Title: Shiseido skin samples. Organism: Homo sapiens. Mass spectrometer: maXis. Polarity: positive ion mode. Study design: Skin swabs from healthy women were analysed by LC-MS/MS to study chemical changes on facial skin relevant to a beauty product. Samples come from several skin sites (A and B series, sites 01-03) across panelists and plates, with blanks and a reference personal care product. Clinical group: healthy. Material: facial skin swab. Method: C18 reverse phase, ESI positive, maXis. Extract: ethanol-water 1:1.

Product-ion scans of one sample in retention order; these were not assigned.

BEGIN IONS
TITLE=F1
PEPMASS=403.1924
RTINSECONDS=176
87.0448 15
133.0867 36
151.0967 37
173.0788 58
182.0709 45
189.0463 49
193.0629 25
203.0847 15
204.0840 32
217.1049 50
233.0687 88
241.1043 37
249.9172 18
251.0784 58
251.1179 15
261.1300 44
277.0972 92
290.1193 25
291.1252 16
300.1259 17
305.1564 36
312.1349 16
321.1227 45
322.1288 18
329.1683 16
347.1757 17
349.1877 26
365.1540 20
379.1883 33
379.6904 16
381.1780 37
381.6735 20
387.1757 128
388.1836 18
394.2111 23
403.1901 999
END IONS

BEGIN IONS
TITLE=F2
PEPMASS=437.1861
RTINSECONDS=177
186.1161 55
193.0640 72
205.0340 57
207.0520 140
214.9196 56
217.1084 83
232.9295 74
257.0844 60
277.1075 55
278.1030 57
296.8466 66
315.0750 64
321.1828 71
329.1719 62
330.4035 79
331.1620 63
341.0981 55
347.1896 64
369.8788 77
372.8651 75
380.8454 56
392.1138 68
393.6789 86
400.0249 94
401.1504 57
406.1852 61
414.1844 999
414.6825 202
415.1869 230
415.8382 104
416.1795 62
416.8604 74
417.1894 81
417.8651 55
430.3243 81
434.8830 59
END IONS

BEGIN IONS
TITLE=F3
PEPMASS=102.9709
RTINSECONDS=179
84.9597 999
85.0008 134
85.9606 139
88.0212 445
97.0291 184
102.9694 381
END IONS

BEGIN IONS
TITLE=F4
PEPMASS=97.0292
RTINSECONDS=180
78.9965 999
END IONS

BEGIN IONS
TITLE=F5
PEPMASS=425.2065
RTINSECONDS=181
89.0537 39
133.0828 74
135.0422 39
153.0546 64
160.0525 39
161.0634 54
167.0694 41
171.0449 52
171.0661 53
173.0830 76
174.0703 60
187.0731 44
195.1222 56
207.0543 52
208.0809 42
233.0662 94
239.1493 153
241.1057 135
251.0764 77
260.1077 57
265.8893 45
269.9203 46
277.1003 61
283.1831 45
293.8771 41
305.1585 110
330.1341 42
347.1143 44
365.1484 54
368.6710 62
399.1776 41
401.2087 60
402.4606 41
406.1922 45
409.1897 58
425.2052 999
END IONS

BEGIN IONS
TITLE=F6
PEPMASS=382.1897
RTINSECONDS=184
89.0621 43
147.0543 24
163.0280 25
177.0329 32
211.0971 30
216.0877 28
230.1193 44
233.0714 27
253.9282 34
259.1150 22
268.1324 39
276.9859 28
279.1267 20
286.9167 26
305.1493 32
317.8511 24
333.9647 33
346.8567 32
359.0281 23
359.1592 33
361.9873 48
368.8711 30
371.1661 23
371.6882 22
380.1830 95
382.1897 999
END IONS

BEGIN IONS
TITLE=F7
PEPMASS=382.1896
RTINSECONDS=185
138.1608 114
248.1541 670
258.8456 569
277.8701 575
278.8486 759
289.8334 76
297.0224 348
298.8719 461
301.9230 405
309.1292 341
312.8384 512
313.2015 303
315.8505 999
318.8966 708
326.8686 468
327.8851 512
328.8254 114
336.8738 120
336.9165 575
349.8820 405
362.1999 461
364.9067 247
366.1565 373
366.7885 196
366.8714 657
368.8905 657
371.7032 582
END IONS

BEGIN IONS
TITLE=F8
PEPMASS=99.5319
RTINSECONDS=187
79.0174 241
79.0772 46
79.0903 41
79.1100 40
80.9923 259
87.0024 160
88.0234 999
89.0627 43
91.0202 144
97.0296 802
END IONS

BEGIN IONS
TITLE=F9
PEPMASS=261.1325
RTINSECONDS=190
164.9269 48
178.9279 24
189.0471 29
198.9684 31
207.0541 48
214.9572 30
218.8640 45
233.0724 32
236.9419 50
251.0858 25
254.0141 35
261.1301 999
END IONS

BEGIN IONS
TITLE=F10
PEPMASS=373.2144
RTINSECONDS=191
89.0626 557
166.0867 547
177.1131 316
189.0391 402
207.1115 371
234.8626 367
252.0801 316
254.1490 377
265.1619 427
268.8526 387
274.8816 331
277.9860 572
279.8876 387
284.8624 492
287.1014 653
288.9084 703
290.8968 341
300.8709 618
305.1642 346
312.8491 578
321.1797 367
322.9046 492
323.2423 467
326.2292 391
329.1474 562
336.8863 889
338.8698 502
340.3758 507
353.9221 341
354.8908 642
355.7113 336
355.8210 999
357.1703 622
368.1197 321
371.1811 783
373.2200 688
END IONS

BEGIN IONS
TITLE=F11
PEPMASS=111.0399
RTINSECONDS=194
79.0185 483
88.0232 999
98.9731 268
99.0129 392
END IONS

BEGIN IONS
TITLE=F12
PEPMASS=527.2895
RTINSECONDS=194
89.0589 108
90.0646 114
109.0288 221
117.0921 135
133.0845 128
153.0551 155
173.0805 257
177.1138 189
195.1223 133
215.0941 183
217.1022 248
239.1452 114
241.1107 232
261.1290 534
283.1758 119
284.1456 99
285.1310 185
305.1578 426
306.1572 136
331.1723 130
349.1822 999
350.1867 144
393.2118 770
394.2142 131
417.2166 148
437.2413 531
457.2021 119
479.2477 199
481.2600 98
494.1981 100
498.4867 191
502.2359 141
503.2526 105
507.9033 108
523.2846 130
524.2796 164
END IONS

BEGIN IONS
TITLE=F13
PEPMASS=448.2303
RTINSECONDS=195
89.0594 215
110.0745 48
125.0559 62
217.8917 64
226.9005 44
230.9244 61
235.8983 46
251.9473 51
253.9163 52
262.9332 72
271.9240 169
272.9234 60
305.1675 128
320.9015 80
324.8156 70
327.8140 59
332.8574 92
334.3154 51
377.8748 52
378.8500 73
389.8592 70
399.1629 60
401.4014 49
405.0162 48
405.2808 52
408.2196 56
412.8320 83
412.8696 66
428.8457 107
429.7877 58
433.1262 59
437.2085 60
437.2349 80
445.2230 95
445.7246 62
448.2261 999
END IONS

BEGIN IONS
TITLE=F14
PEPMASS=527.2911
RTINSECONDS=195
89.0626 239
133.0856 252
144.0930 228
153.0542 449
177.1107 219
181.0508 239
217.1062 637
261.1325 995
265.9139 163
285.1328 216
286.1448 265
303.1467 163
305.1556 999
306.1617 228
316.8824 169
342.8938 237
349.1823 853
350.1922 164
391.2094 190
393.2068 599
417.2169 246
426.1108 172
435.2246 190
437.2303 585
444.1965 263
457.2100 272
463.4415 181
470.2071 179
479.2487 316
481.2604 312
498.4867 450
501.2431 204
511.2743 331
520.8531 172
523.2709 275
525.2842 228
END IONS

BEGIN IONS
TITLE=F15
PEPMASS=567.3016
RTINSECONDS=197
89.0610 58
111.0506 27
155.0712 21
174.0707 24
177.1553 23
215.1309 22
233.0675 55
233.1419 30
277.0963 61
305.1642 36
331.1724 26
349.1879 31
350.1973 22
388.2469 22
409.1640 22
423.7072 25
425.1565 28
474.1317 23
481.2707 26
489.7568 29
497.4717 21
508.0314 32
512.8872 25
524.2490 42
535.2009 22
535.2695 44
546.2662 162
546.7604 71
547.2602 26
556.3217 52
557.2972 54
564.2894 221
564.7960 190
565.2866 77
565.7878 57
567.3019 999
END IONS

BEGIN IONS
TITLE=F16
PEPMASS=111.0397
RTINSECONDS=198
79.0084 515
87.0048 999
100.0303 515
END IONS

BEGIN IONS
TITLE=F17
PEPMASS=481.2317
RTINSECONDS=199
89.0585 139
133.0847 62
153.0591 49
189.0454 79
207.0511 153
233.0730 201
251.0835 158
265.1763 52
277.0936 173
302.8802 56
314.8540 85
318.1602 50
349.7774 63
361.6750 52
374.8200 51
392.1822 81
392.6888 51
414.1978 84
420.2421 57
428.8541 62
431.1724 52
435.2188 65
436.2195 63
442.8710 49
446.8675 71
447.2326 124
447.7483 123
450.2529 113
458.2255 999
458.7259 564
458.8491 74
459.2265 136
462.8468 78
463.2519 52
464.8705 63
479.2516 158
END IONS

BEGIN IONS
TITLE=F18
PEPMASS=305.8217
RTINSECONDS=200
162.9941 105
166.0676 72
174.0755 125
193.0612 73
203.9312 67
205.0814 26
207.0535 31
207.0964 57
213.8825 91
215.0565 120
228.9210 101
233.0709 216
234.0857 87
240.1111 210
247.1797 103
259.9364 100
271.1250 93
276.1266 75
277.0863 215
277.1144 71
284.0929 97
286.9255 155
293.1484 19
305.8208 999
END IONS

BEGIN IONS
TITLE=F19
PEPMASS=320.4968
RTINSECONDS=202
133.0882 299
152.0602 573
161.0714 392
189.0443 618
195.9067 225
197.9084 254
204.7747 342
207.0547 999
218.1026 734
227.1002 228
232.9332 612
233.0765 424
239.9375 239
240.1116 837
262.1251 703
265.1147 217
269.9078 268
271.1274 294
277.0937 798
284.1395 647
299.9130 361
301.0738 217
308.9061 382
310.8259 223
END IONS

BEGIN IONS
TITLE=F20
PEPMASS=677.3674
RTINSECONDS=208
89.0626 47
95.0544 27
133.0863 130
177.1128 88
193.0677 29
251.0789 26
305.1600 40
327.1574 30
327.2021 47
347.1701 31
349.1927 57
375.1967 27
382.2109 25
393.2102 37
415.2531 42
416.2358 25
417.2337 25
432.8087 26
437.2348 36
459.2889 36
463.2478 32
481.2495 40
525.2915 34
531.5459 30
588.2655 25
608.5253 35
634.0054 26
656.3400 67
656.5816 26
656.7402 30
667.3824 27
670.7674 26
674.3589 127
674.8635 140
675.3629 179
677.3635 999
END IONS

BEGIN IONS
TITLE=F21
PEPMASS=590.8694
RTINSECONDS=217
89.0590 505
133.0887 614
166.0883 194
175.0945 391
177.1102 999
199.0233 195
207.0559 181
221.1442 205
221.2492 216
237.1317 168
265.1700 173
267.1310 181
283.1766 348
288.1605 182
360.3780 199
366.3044 217
432.2808 175
446.8539 160
464.9749 160
476.2067 206
484.3471 164
523.2872 302
537.9926 162
547.6235 234
557.9252 216
558.1340 197
558.2619 339
558.6023 199
558.6366 201
560.2747 162
565.7682 249
569.3181 157
576.7681 186
584.2976 206
END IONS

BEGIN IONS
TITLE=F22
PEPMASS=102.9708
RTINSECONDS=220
79.0193 347
84.9588 999
88.0244 757
90.0211 175
91.0637 177
95.0282 143
97.0276 399
102.9698 165
END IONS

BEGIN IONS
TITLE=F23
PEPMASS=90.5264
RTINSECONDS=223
79.0172 697
88.0220 999
88.5235 596
89.0240 98
END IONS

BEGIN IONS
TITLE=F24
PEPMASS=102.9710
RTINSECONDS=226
84.9585 999
84.9847 154
END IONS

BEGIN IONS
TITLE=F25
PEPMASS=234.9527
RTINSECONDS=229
103.9143 22
181.0485 104
182.9421 125
189.0486 88
189.0952 98
206.9296 93
208.9240 74
216.9439 72
225.0370 86
228.9646 54
229.2300 176
232.9712 155
234.9527 999
END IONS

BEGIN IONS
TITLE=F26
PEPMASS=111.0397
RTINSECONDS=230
80.9296 135
87.0058 631
92.9883 293
97.0266 999
END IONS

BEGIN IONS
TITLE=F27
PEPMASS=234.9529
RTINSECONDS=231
143.8740 26
180.9182 97
193.9622 188
197.1061 97
198.9288 533
199.0646 154
204.0632 139
205.0377 83
208.9241 138
214.9402 100
215.1489 54
215.9942 173
216.9448 127
217.9532 163
218.9340 88
219.0173 127
224.9110 127
230.1558 26
231.1285 28
234.9532 999
END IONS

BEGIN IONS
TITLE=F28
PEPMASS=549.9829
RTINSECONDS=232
89.0594 392
133.0854 999
144.0766 150
155.0986 45
166.0888 77
175.0964 66
176.0724 50
177.1130 391
178.1132 66
179.1297 62
199.1255 146
219.1177 90
221.1375 172
232.1293 54
243.1556 72
254.1400 69
263.1439 60
271.1328 45
283.1751 165
309.1979 49
317.1514 48
327.1990 67
420.9892 48
501.1413 44
547.9543 84
END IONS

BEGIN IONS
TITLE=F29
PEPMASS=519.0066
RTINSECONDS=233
152.9992 68
154.9964 62
168.9783 65
175.9829 68
178.9925 71
190.9524 65
229.9777 80
271.1007 61
337.9511 80
342.9193 75
349.8812 61
377.8058 65
391.9348 62
398.4116 58
404.4961 76
432.4879 90
433.4963 77
433.9582 77
435.8121 84
441.4807 66
446.8548 65
451.4768 86
453.9424 112
454.9426 83
463.2857 71
474.8033 62
479.2203 61
480.4903 96
498.5023 591
498.9916 77
501.9500 60
504.2436 110
507.4988 999
507.9926 137
510.0584 61
516.4958 120
END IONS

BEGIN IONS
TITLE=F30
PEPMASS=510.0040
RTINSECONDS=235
133.0880 120
176.0001 83
227.0020 69
237.9471 67
269.9134 119
272.8808 125
277.1062 70
302.8989 98
312.9615 99
323.1549 69
343.1684 73
368.4409 117
395.4775 132
423.9531 82
424.8231 69
436.1907 95
436.8029 71
438.8351 71
442.4945 99
446.8242 75
451.4853 155
454.8156 68
460.1949 76
460.4699 92
488.8019 74
489.4776 85
491.8372 88
498.4922 858
498.6513 72
498.9938 262
499.4984 130
501.6718 82
507.4172 99
507.4955 999
507.8259 67
508.0019 270
END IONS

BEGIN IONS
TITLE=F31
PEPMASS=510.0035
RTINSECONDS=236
134.0863 99
150.9648 60
163.0382 66
175.9881 71
207.0563 71
233.9301 66
247.9268 70
263.1232 87
294.9695 71
300.8440 72
306.8684 79
314.9673 89
364.7485 64
395.4846 118
397.2928 65
416.2239 68
418.3503 78
421.1744 61
424.1399 82
433.4894 77
433.9328 66
451.5045 77
469.9171 78
478.8740 71
480.4817 121
482.9966 66
489.8225 73
498.4919 674
498.9944 201
499.2728 85
500.5181 90
502.4749 75
507.4945 999
507.9912 97
508.2452 69
508.4864 71
END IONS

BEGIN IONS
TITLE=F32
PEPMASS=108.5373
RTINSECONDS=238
87.0046 999
89.9626 41
91.0245 320
END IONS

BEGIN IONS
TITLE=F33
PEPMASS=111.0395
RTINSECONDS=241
76.1856 76
88.0224 365
89.5071 340
90.5272 999
97.0280 537
109.4761 80
END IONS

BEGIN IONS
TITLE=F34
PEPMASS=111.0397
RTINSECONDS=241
87.0050 380
87.9994 403
88.0208 999
91.0244 210
97.0265 322
105.0156 264
108.0186 599
108.9554 297
109.0397 329
END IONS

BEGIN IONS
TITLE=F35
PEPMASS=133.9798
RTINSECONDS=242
124.9741 236
133.9799 999
END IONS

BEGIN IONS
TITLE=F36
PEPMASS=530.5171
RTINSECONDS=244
89.0823 275
100.0747 356
133.0824 250
150.1255 275
157.9928 312
181.0410 319
199.1123 272
207.0556 300
210.0475 247
223.7659 390
251.0811 281
252.0944 306
253.9083 315
259.0818 312
271.9272 263
301.0703 247
318.1506 374
340.8930 383
394.7719 315
399.4591 390
405.1030 254
410.8207 281
424.4703 612
435.8395 396
445.7265 340
456.8264 254
472.9828 300
495.8847 263
498.4945 631
507.5013 810
517.4799 281
518.8709 678
520.0856 315
520.2741 999
520.5422 346
528.4748 529
END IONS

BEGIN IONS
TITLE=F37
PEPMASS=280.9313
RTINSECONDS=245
153.0508 58
186.9363 446
194.9081 359
196.9027 91
202.9326 314
203.9509 333
207.0519 194
207.9015 230
231.7732 58
233.8913 142
239.1066 58
240.9214 71
242.8911 330
248.9359 181
254.8706 233
259.9144 343
260.9178 999
261.2729 55
263.0820 298
263.9001 152
265.0809 233
269.9163 776
270.9143 291
276.9518 184
277.0402 239
278.9123 401
279.1287 333
END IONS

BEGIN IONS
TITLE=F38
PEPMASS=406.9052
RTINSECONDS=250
138.0894 500
214.9208 472
223.9300 793
230.1328 403
232.9406 646
236.8732 385
241.1023 335
279.7664 380
282.8940 394
293.8724 454
296.8474 522
297.8505 371
313.0987 417
314.8340 252
314.8586 358
315.8083 335
326.8154 490
332.8618 362
334.8619 458
350.8552 399
352.8915 284
354.8819 293
362.9797 367
368.0986 261
369.3768 307
369.8840 385
377.8953 417
378.3857 353
386.8842 999
388.8967 412
389.9474 412
390.9317 325
391.3662 412
397.8489 449
405.2013 275
406.9049 504
END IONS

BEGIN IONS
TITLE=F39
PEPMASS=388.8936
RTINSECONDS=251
211.0392 105
216.8877 79
217.0713 80
243.8666 110
250.8666 132
264.8447 101
270.8919 107
274.8921 151
285.1248 102
287.0852 114
292.9105 111
303.8299 105
308.9085 99
310.9171 184
312.9474 105
316.8515 93
318.8799 128
320.8691 123
323.8697 93
334.8590 218
335.8572 122
339.8849 84
352.8780 193
360.8681 117
363.1091 86
366.9557 100
368.8833 259
369.3718 100
369.8829 117
370.8750 181
371.1118 84
372.8864 124
383.3702 102
386.9062 100
387.2082 199
388.8939 999
END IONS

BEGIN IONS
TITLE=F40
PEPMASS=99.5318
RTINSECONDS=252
79.0184 626
80.9916 62
88.0231 999
91.0254 30
97.0055 50
97.0289 332
END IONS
